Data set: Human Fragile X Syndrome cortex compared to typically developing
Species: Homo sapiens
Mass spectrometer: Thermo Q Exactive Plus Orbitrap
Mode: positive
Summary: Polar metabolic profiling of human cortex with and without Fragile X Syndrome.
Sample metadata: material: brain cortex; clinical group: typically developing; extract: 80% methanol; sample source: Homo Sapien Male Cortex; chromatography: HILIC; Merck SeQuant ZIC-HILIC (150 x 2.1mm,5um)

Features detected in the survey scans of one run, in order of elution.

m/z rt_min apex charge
185.056 10.39 1.0e5 -
102.055 10.41 7.5e5 -
263.087 10.41 6.4e5 -
241.082 10.41 4.8e5 -
242.642 10.41 4.7e5 2
621.193 10.41 3.2e5 -
278.106 10.41 2.8e5 -
449.077 10.41 2.6e5 -
352.160 10.41 1.8e5 -
269.211 10.41 1.0e5 -
711.935 10.43 3.9e5 -
621.569 10.43 3.7e5 -
664.606 10.43 3.0e5 -
830.421 10.43 2.4e5 -
840.398 10.43 1.0e5 -
712.079 10.46 3.4e5 -
370.073 10.46 1.1e5 -
298.187 10.48 2.4e5 -
932.997 10.48 1.2e5 -
150.027 10.48 1.0e5 -
166.086 10.48 8.4e4 -
322.090 10.48 7.8e4 -
291.082 10.51 1.8e5 -
243.026 10.51 1.8e5 -
712.365 10.51 1.6e5 -
830.755 10.51 1.2e5 -
395.123 10.51 1.1e5 -
115.070 10.51 1.1e5 -
194.085 10.53 1.9e5 -
172.108 10.53 1.5e5 -
352.135 10.53 1.3e5 -
299.085 10.53 9.5e4 -
664.541 10.55 2.3e5 -
144.066 10.55 2.1e5 -
244.082 10.55 1.4e5 -
432.368 10.55 1.3e5 -
98.097 10.55 1.0e5 -
281.171 10.55 7.5e4 -
144.982 10.58 5.8e5 -
215.154 10.58 5.0e5 -
